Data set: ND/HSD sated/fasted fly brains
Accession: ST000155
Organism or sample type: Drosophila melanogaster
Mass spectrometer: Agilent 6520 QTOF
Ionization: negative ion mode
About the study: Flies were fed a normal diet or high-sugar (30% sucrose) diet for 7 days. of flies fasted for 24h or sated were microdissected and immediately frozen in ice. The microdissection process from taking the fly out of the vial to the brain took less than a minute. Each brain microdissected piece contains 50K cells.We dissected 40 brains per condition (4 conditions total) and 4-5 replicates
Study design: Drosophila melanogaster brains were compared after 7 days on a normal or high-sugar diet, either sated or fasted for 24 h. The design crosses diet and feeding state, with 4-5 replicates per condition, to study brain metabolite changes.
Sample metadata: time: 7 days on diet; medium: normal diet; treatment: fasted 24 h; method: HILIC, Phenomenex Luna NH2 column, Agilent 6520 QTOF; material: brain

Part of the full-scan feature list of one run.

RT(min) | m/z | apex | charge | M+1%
5.93 | 285.045 | 1.0e3 | - | -
5.93 | 1034.989 | 7.6e2 | - | -
5.95 | 116.071 | 1.5e3 | - | -
5.95 | 1031.978 | 6.6e2 | - | -
5.97 | 286.911 | 1.2e3 | - | -
5.97 | 156.947 | 1.1e3 | - | -
5.97 | 233.043 | 9.9e2 | - | -
5.97 | 177.040 | 9.2e2 | - | -
5.98 | 210.924 | 1.7e3 | - | -
5.98 | 311.178 | 9.8e2 | - | -
5.98 | 345.170 | 9.2e2 | - | -
5.98 | 803.472 | 9.2e2 | 1 | 41
6.00 | 215.036 | 1.2e3 | - | -
6.00 | 176.982 | 8.4e2 | - | -
6.02 | 309.204 | 1.7e3 | - | -
6.02 | 235.181 | 8.0e2 | - | -
6.03 | 714.506 | 1.8e3 | - | -
6.03 | 210.920 | 1.4e3 | - | -
6.03 | 730.568 | 7.5e2 | - | -
6.05 | 192.903 | 1.3e3 | - | -
6.07 | 234.918 | 7.3e2 | - | -
6.10 | 193.054 | 1.1e3 | - | -
6.10 | 278.223 | 1.1e3 | - | -
6.10 | 781.484 | 6.5e2 | - | -
6.10 | 288.909 | 6.4e2 | - | -
6.12 | 215.033 | 1.3e3 | - | -
6.12 | 311.174 | 9.2e2 | - | -
6.13 | 249.028 | 1.1e3 | - | -
6.13 | 715.517 | 7.0e2 | - | -
6.15 | 239.076 | 9.7e2 | - | -
6.15 | 337.898 | 7.2e2 | - | -
6.17 | 622.104 | 6.4e2 | - | -
6.17 | 138.939 | 6.3e2 | - | -
6.18 | 242.221 | 8.0e2 | - | -
6.18 | 280.249 | 7.9e2 | - | -
6.20 | 261.055 | 9.6e2 | - | -
6.20 | 226.187 | 6.5e2 | - | -
6.20 | 435.082 | 6.3e2 | - | -
6.23 | 779.470 | 9.3e2 | - | -
6.23 | 212.075 | 7.1e2 | - | -
6.25 | 282.086 | 1.4e3 | - | -
6.25 | 205.160 | 7.0e2 | - | -
6.27 | 983.996 | 1.4e3 | - | -
6.27 | 717.524 | 8.1e2 | - | -
6.28 | 210.921 | 1.4e3 | - | -
6.28 | 739.513 | 7.1e2 | - | -
6.28 | 449.142 | 6.8e2 | - | -
6.28 | 396.859 | 6.7e2 | - | -
6.28 | 150.936 | 6.6e2 | - | -
6.30 | 233.045 | 1.2e3 | - | -
6.32 | 956.978 | 1.5e3 | - | -
6.32 | 261.058 | 9.1e2 | - | -
6.33 | 286.911 | 1.1e3 | - | -
6.33 | 715.514 | 9.3e2 | - | -
6.33 | 134.973 | 8.0e2 | - | -
6.33 | 745.550 | 6.9e2 | - | -
6.35 | 270.877 | 9.1e2 | - | -
6.35 | 233.923 | 7.7e2 | - | -
6.37 | 741.526 | 1.2e3 | - | -
6.37 | 177.039 | 9.3e2 | - | -
6.37 | 254.905 | 7.4e2 | - | -
6.37 | 239.074 | 7.3e2 | - | -
6.38 | 115.073 | 1.3e3 | - | -
6.38 | 120.038 | 7.1e2 | - | -
6.40 | 176.984 | 8.9e2 | - | -
6.40 | 659.511 | 7.6e2 | - | -
6.42 | 194.938 | 1.7e3 | - | -
6.42 | 129.092 | 7.4e2 | - | -
6.42 | 135.971 | 7.0e2 | - | -
6.42 | 1031.982 | 6.6e2 | - | -
6.43 | 114.926 | 6.4e2 | - | -
6.43 | 280.260 | 6.3e2 | - | -
6.45 | 309.201 | 8.7e2 | - | -
6.45 | 177.043 | 8.4e2 | - | -
6.45 | 448.137 | 8.2e2 | - | -
6.45 | 730.569 | 8.1e2 | - | -
6.45 | 341.108 | 6.5e2 | - | -
6.45 | 358.878 | 6.3e2 | - | -
6.47 | 210.919 | 1.6e3 | - | -
6.47 | 299.258 | 9.0e2 | - | -
6.47 | 509.284 | 7.2e2 | - | -
6.48 | 621.098 | 1.7e3 | - | -
6.48 | 174.955 | 1.6e3 | - | -
6.48 | 204.085 | 6.8e2 | - | -
6.50 | 247.045 | 1.6e3 | - | -
6.50 | 121.029 | 6.4e2 | - | -
6.52 | 1030.013 | 7.5e2 | - | -
6.57 | 834.518 | 7.8e2 | - | -
6.58 | 507.273 | 9.3e2 | 1 | 42
6.58 | 138.019 | 7.2e2 | - | -
6.58 | 1034.985 | 6.3e2 | - | -
6.60 | 115.071 | 8.1e2 | - | -
6.60 | 483.269 | 6.6e2 | - | -
6.63 | 210.922 | 1.7e3 | - | -
6.65 | 323.194 | 8.3e2 | - | -
6.65 | 691.979 | 6.6e2 | - | -
6.67 | 1015.984 | 1.6e3 | - | -
6.67 | 215.037 | 7.5e2 | - | -
6.68 | 194.940 | 1.6e3 | - | -
6.68 | 120.039 | 7.1e2 | - | -
6.70 | 115.073 | 9.7e2 | - | -
6.72 | 396.864 | 7.1e2 | - | -
6.75 | 235.180 | 9.0e2 | - | -
6.77 | 247.047 | 1.7e3 | - | -
6.78 | 253.218 | 9.3e2 | - | -
6.78 | 481.258 | 6.6e2 | - | -
6.80 | 254.958 | 7.0e2 | - | -
6.83 | 176.929 | 8.7e2 | - | -
6.85 | 958.973 | 8.5e2 | - | -
6.85 | 177.040 | 8.3e2 | - | -
6.85 | 288.907 | 7.5e2 | - | -
6.87 | 208.068 | 1.6e3 | - | -
6.87 | 292.890 | 1.1e3 | - | -
6.87 | 186.974 | 7.3e2 | - | -
6.88 | 377.084 | 1.5e3 | - | -
6.88 | 121.028 | 6.6e2 | - | -
6.88 | 185.156 | 6.2e2 | - | -
6.90 | 285.099 | 1.9e3 | - | -
6.90 | 258.920 | 1.7e3 | - | -
6.90 | 132.936 | 1.2e3 | - | -
6.90 | 138.939 | 7.5e2 | - | -
6.92 | 254.904 | 9.3e2 | - | -
6.93 | 730.572 | 7.6e2 | - | -
6.93 | 253.019 | 6.7e2 | - | -
6.95 | 727.548 | 9.1e2 | - | -
6.95 | 284.267 | 6.5e2 | - | -
6.97 | 98.952 | 8.9e2 | - | -
6.97 | 435.083 | 8.8e2 | - | -
6.97 | 120.035 | 6.8e2 | - | -
6.97 | 256.235 | 6.7e2 | - | -
6.98 | 396.860 | 6.3e2 | - | -
7.00 | 129.091 | 7.7e2 | - | -
7.00 | 138.942 | 6.2e2 | - | -
7.03 | 247.045 | 1.6e3 | - | -
7.03 | 176.982 | 1.3e3 | - | -
7.03 | 192.902 | 1.2e3 | - | -
7.05 | 208.070 | 1.7e3 | - | -
7.05 | 258.923 | 1.4e3 | - | -
7.05 | 112.986 | 6.6e2 | - | -
7.07 | 148.043 | 1.6e3 | - | -
7.10 | 156.948 | 1.1e3 | - | -
7.12 | 176.045 | 1.9e3 | - | -
7.13 | 358.881 | 6.5e2 | - | -
7.15 | 261.057 | 8.0e2 | - | -
7.17 | 115.077 | 1.2e3 | - | -
7.30 | 285.046 | 9.7e2 | - | -
7.32 | 377.082 | 8.9e2 | - | -
7.33 | 1034.991 | 8.0e2 | - | -
7.35 | 256.237 | 6.6e2 | - | -
7.40 | 435.082 | 7.5e2 | - | -
7.43 | 185.154 | 1.6e3 | - | -
7.50 | 435.085 | 9.0e2 | - | -
7.50 | 138.939 | 6.8e2 | - | -
7.51 | 234.922 | 6.9e2 | - | -
7.56 | 270.879 | 1.3e3 | - | -
7.58 | 258.922 | 1.5e3 | - | -
7.58 | 288.909 | 6.6e2 | - | -
7.60 | 744.556 | 8.5e2 | - | -
7.65 | 121.031 | 7.3e2 | - | -
7.68 | 741.525 | 1.0e3 | - | -
7.70 | 247.047 | 1.7e3 | - | -
7.70 | 293.178 | 7.6e2 | - | -
7.71 | 285.098 | 1.4e3 | - | -
7.71 | 858.515 | 7.0e2 | - | -
7.75 | 210.921 | 1.8e3 | - | -
7.75 | 716.523 | 1.3e3 | - | -
7.75 | 293.174 | 7.4e2 | - | -
7.75 | 396.866 | 7.4e2 | - | -
7.75 | 209.066 | 6.3e2 | - | -
7.76 | 727.545 | 8.0e2 | - | -
7.76 | 358.876 | 6.3e2 | - | -
7.78 | 281.249 | 8.6e2 | - | -
7.78 | 234.923 | 6.4e2 | - | -
7.80 | 121.029 | 6.7e2 | - | -
7.81 | 148.041 | 6.6e2 | - | -
7.86 | 194.939 | 1.6e3 | - | -
7.86 | 119.976 | 7.5e2 | - | -
7.88 | 172.141 | 9.7e2 | - | -
7.93 | 114.926 | 6.8e2 | - | -
7.95 | 249.033 | 1.0e3 | - | -
7.95 | 284.265 | 6.5e2 | - | -
7.96 | 249.025 | 8.7e2 | - | -
7.98 | 292.892 | 1.1e3 | - | -
7.98 | 206.010 | 6.4e2 | - | -
8.00 | 730.564 | 7.5e2 | - | -
8.03 | 256.237 | 6.9e2 | - | -
8.05 | 261.056 | 8.2e2 | - | -
8.06 | 254.904 | 7.2e2 | - | -
8.08 | 177.041 | 8.5e2 | - | -
8.08 | 176.930 | 8.5e2 | - | -
8.15 | 247.044 | 1.8e3 | - | -
8.15 | 417.072 | 7.8e2 | - | -
8.16 | 435.083 | 1.3e3 | 1 | 31
8.16 | 156.949 | 1.0e3 | - | -
8.21 | 249.032 | 1.3e3 | - | -
8.21 | 256.235 | 7.3e2 | - | -
8.23 | 691.974 | 1.0e3 | - | -
8.26 | 180.033 | 1.6e3 | - | -
8.38 | 88.040 | 6.8e2 | - | -
8.40 | 292.891 | 9.6e2 | - | -
8.40 | 716.523 | 9.5e2 | - | -
8.41 | 337.899 | 6.8e2 | - | -
8.43 | 208.071 | 1.4e3 | - | -
8.43 | 171.012 | 1.1e3 | - | -
8.45 | 268.077 | 7.9e2 | - | -
8.46 | 396.864 | 7.2e2 | - | -
8.48 | 129.094 | 7.7e2 | - | -
8.51 | 258.919 | 1.4e3 | - | -
8.51 | 241.216 | 7.7e2 | - | -
8.53 | 958.970 | 6.7e2 | - | -
8.56 | 337.212 | 1.4e3 | 1 | 28
8.56 | 860.540 | 7.0e2 | - | -
8.58 | 177.038 | 6.7e2 | - | -
8.58 | 165.979 | 6.4e2 | - | -
8.60 | 1000.924 | 1.8e3 | - | -
8.60 | 1002.922 | 1.5e3 | - | -
8.60 | 729.560 | 9.0e2 | 1 | 46
8.60 | 285.045 | 8.6e2 | - | -
8.60 | 435.087 | 6.8e2 | - | -
8.63 | 858.522 | 6.6e2 | - | -
8.63 | 288.910 | 6.5e2 | - | -
8.65 | 134.972 | 8.1e2 | - | -
8.66 | 726.542 | 1.4e3 | - | -
8.66 | 192.904 | 9.6e2 | - | -
8.70 | 156.948 | 1.3e3 | - | -
8.70 | 268.078 | 7.9e2 | - | -
8.71 | 199.170 | 1.1e3 | - | -
8.71 | 233.923 | 9.3e2 | - | -
8.71 | 253.018 | 6.6e2 | - | -
8.73 | 285.099 | 1.9e3 | - | -
8.73 | 135.031 | 1.2e3 | - | -
8.73 | 176.928 | 9.9e2 | - | -
8.73 | 112.982 | 7.7e2 | - | -
8.75 | 210.923 | 1.7e3 | - | -
8.75 | 98.952 | 1.3e3 | - | -
8.75 | 133.991 | 1.0e3 | - | -
8.78 | 247.045 | 1.7e3 | - | -
8.78 | 176.982 | 1.5e3 | - | -
8.78 | 135.972 | 7.0e2 | - | -
8.78 | 114.927 | 6.9e2 | - | -
8.80 | 258.922 | 1.5e3 | - | -
8.80 | 192.900 | 1.1e3 | - | -
8.80 | 235.181 | 7.2e2 | - | -
8.81 | 292.892 | 1.5e3 | - | -
8.81 | 318.097 | 8.9e2 | - | -
8.83 | 285.098 | 1.7e3 | - | -
8.83 | 286.912 | 1.7e3 | - | -
8.83 | 335.902 | 7.9e2 | - | -
8.83 | 281.251 | 7.3e2 | - | -
8.83 | 234.923 | 7.3e2 | - | -
8.83 | 186.973 | 7.3e2 | - | -
8.83 | 94.981 | 6.8e2 | - | -
8.85 | 234.918 | 7.6e2 | - | -
8.86 | 233.045 | 1.2e3 | - | -
8.86 | 256.237 | 6.7e2 | - | -
8.88 | 171.007 | 7.8e2 | - | -
8.90 | 485.296 | 8.9e2 | - | -
8.90 | 435.082 | 7.0e2 | - | -
8.91 | 270.880 | 1.5e3 | - | -
8.91 | 192.902 | 1.0e3 | - | -
8.93 | 254.905 | 7.5e2 | - | -
8.96 | 316.116 | 1.4e3 | - | -
8.96 | 121.029 | 7.5e2 | - | -
9.00 | 210.914 | 1.3e3 | - | -
9.00 | 199.167 | 8.3e2 | - | -
9.01 | 842.582 | 7.2e2 | 1 | 62
9.03 | 176.046 | 1.6e3 | - | -
9.03 | 61.989 | 9.9e2 | - | -
9.05 | 242.079 | 1.1e3 | - | -
9.06 | 254.958 | 8.2e2 | - | -
9.06 | 800.576 | 7.7e2 | - | -
9.11 | 285.044 | 6.4e2 | - | -
9.13 | 284.268 | 7.1e2 | - | -
9.15 | 836.541 | 1.1e3 | 1 | 51
9.15 | 337.124 | 1.0e3 | - | -
9.15 | 292.894 | 7.3e2 | - | -
9.16 | 1010.026 | 7.6e2 | - | -
9.16 | 134.974 | 7.2e2 | - | -
9.16 | 122.967 | 7.1e2 | - | -
9.18 | 571.287 | 1.4e3 | - | -
9.18 | 834.527 | 7.3e2 | - | -
9.20 | 177.040 | 7.6e2 | - | -
9.20 | 318.098 | 6.9e2 | - | -
9.21 | 826.495 | 1.5e3 | - | -
9.21 | 285.102 | 1.4e3 | - | -
9.21 | 800.548 | 9.4e2 | 1 | 57
9.21 | 176.928 | 6.4e2 | - | -
9.25 | 247.043 | 1.2e3 | - | -
9.26 | 846.485 | 8.4e2 | - | -
9.26 | 827.498 | 7.9e2 | - | -
9.26 | 848.496 | 6.3e2 | - | -
9.33 | 281.249 | 1.1e3 | - | -
9.33 | 844.471 | 1.1e3 | - | -
9.33 | 570.276 | 1.1e3 | - | -
9.35 | 247.045 | 1.3e3 | - | -
9.36 | 235.183 | 1.2e3 | - | -
9.36 | 997.007 | 6.9e2 | - | -
9.38 | 697.481 | 1.6e3 | 1 | 49
9.40 | 774.529 | 1.4e3 | 1 | 47
9.41 | 279.234 | 6.8e2 | - | -
9.43 | 235.181 | 1.0e3 | - | -
9.45 | 842.457 | 1.1e3 | 1 | 49
9.45 | 691.976 | 1.0e3 | - | -
9.45 | 696.467 | 8.9e2 | - | -
9.46 | 199.169 | 1.1e3 | - | -
9.46 | 760.753 | 7.0e2 | - | -
9.48 | 771.498 | 8.2e2 | - | -
9.51 | 279.231 | 8.4e2 | - | -
9.53 | 770.497 | 1.7e3 | 1 | 45
9.53 | 388.808 | 7.3e2 | - | -
9.55 | 838.438 | 1.3e3 | 1 | 48
9.55 | 796.453 | 1.1e3 | - | -
9.55 | 181.071 | 7.3e2 | - | -
9.56 | 840.449 | 9.7e2 | - | -
9.56 | 669.445 | 7.6e2 | 1 | 41
9.56 | 562.211 | 6.5e2 | - | -
9.58 | 768.482 | 8.4e2 | - | -
9.58 | 413.206 | 7.0e2 | - | -
9.58 | 836.430 | 6.7e2 | - | -
9.60 | 838.429 | 1.1e3 | 1 | 57
9.61 | 285.101 | 1.3e3 | - | -
9.61 | 691.432 | 1.3e3 | 1 | 66
9.61 | 794.439 | 1.2e3 | 1 | 49
9.61 | 277.218 | 7.1e2 | - | -
9.61 | 958.974 | 6.5e2 | - | -
9.65 | 776.450 | 1.4e3 | 1 | 51
9.66 | 227.203 | 1.4e3 | - | -
9.66 | 177.039 | 7.6e2 | - | -
9.66 | 763.523 | 7.0e2 | - | -
9.68 | 249.036 | 1.4e3 | - | -
9.68 | 261.057 | 8.4e2 | - | -
9.68 | 742.530 | 6.3e2 | - | -
9.70 | 98.952 | 1.0e3 | - | -
9.70 | 270.883 | 9.8e2 | - | -
9.70 | 339.035 | 7.9e2 | - | -
9.71 | 199.170 | 8.2e2 | - | -
9.71 | 254.906 | 6.5e2 | - | -
9.73 | 115.077 | 1.6e3 | - | -
9.73 | 336.899 | 9.7e2 | - | -
9.73 | 114.925 | 7.5e2 | - | -
9.73 | 254.957 | 7.3e2 | - | -
9.75 | 728.449 | 1.8e3 | 1 | 45
9.75 | 728.545 | 8.9e2 | - | -
9.76 | 156.949 | 1.1e3 | - | -
9.76 | 325.021 | 6.9e2 | - | -
9.76 | 285.045 | 6.7e2 | - | -
9.78 | 435.085 | 7.6e2 | - | -
9.80 | 249.029 | 1.3e3 | - | -
9.80 | 192.902 | 9.1e2 | - | -
9.80 | 214.906 | 6.7e2 | - | -
9.81 | 270.880 | 1.1e3 | - | -
9.81 | 254.902 | 6.6e2 | - | -
9.85 | 208.068 | 9.3e2 | - | -
9.85 | 176.930 | 9.0e2 | - | -
9.85 | 256.236 | 7.4e2 | - | -
9.85 | 253.020 | 6.5e2 | - | -
9.86 | 233.045 | 9.4e2 | - | -
9.90 | 285.099 | 1.5e3 | - | -
9.91 | 234.923 | 9.9e2 | - | -
9.96 | 233.923 | 1.1e3 | - | -
9.98 | 292.890 | 1.2e3 | - | -
10.00 | 177.041 | 8.7e2 | - | -
10.03 | 1030.012 | 9.1e2 | - | -
10.03 | 742.539 | 7.4e2 | - | -
10.05 | 319.952 | 9.7e2 | - | -
10.15 | 272.005 | 9.5e2 | - | -
10.15 | 270.879 | 9.5e2 | - | -
10.15 | 499.050 | 8.3e2 | - | -
10.15 | 79.958 | 7.2e2 | - | -
10.16 | 273.001 | 1.1e3 | - | -
10.18 | 181.965 | 1.6e3 | - | -
10.18 | 241.977 | 1.5e3 | - | -
10.18 | 433.974 | 8.0e2 | - | -
10.18 | 288.973 | 7.2e2 | - | -
10.18 | 521.032 | 6.9e2 | - | -
10.20 | 297.972 | 1.8e3 | - | -
10.20 | 335.929 | 9.4e2 | - | -
10.20 | 292.893 | 9.1e2 | - | -
10.20 | 254.959 | 6.9e2 | - | -
10.20 | 310.996 | 6.5e2 | - | -
10.21 | 417.998 | 1.3e3 | - | -
10.21 | 335.925 | 8.5e2 | - | -
10.23 | 319.955 | 9.4e2 | - | -
10.23 | 129.090 | 6.3e2 | - | -
10.25 | 322.037 | 7.2e2 | - | -
10.26 | 135.971 | 6.3e2 | - | -
10.30 | 254.958 | 1.0e3 | - | -
10.31 | 177.042 | 7.0e2 | - | -
10.33 | 891.470 | 1.2e3 | 2 | 74
10.35 | 890.464 | 8.8e2 | 2 | 163
10.35 | 176.932 | 6.6e2 | - | -
10.38 | 156.949 | 1.3e3 | - | -
10.40 | 1015.984 | 6.3e2 | - | -
10.41 | 876.953 | 1.6e3 | 2 | 97
10.41 | 336.896 | 7.5e2 | - | -
10.43 | 234.920 | 1.1e3 | - | -
10.43 | 877.959 | 9.5e2 | - | -
10.45 | 875.946 | 1.1e3 | 2 | 104
10.45 | 134.972 | 7.7e2 | - | -
10.46 | 192.903 | 9.1e2 | - | -
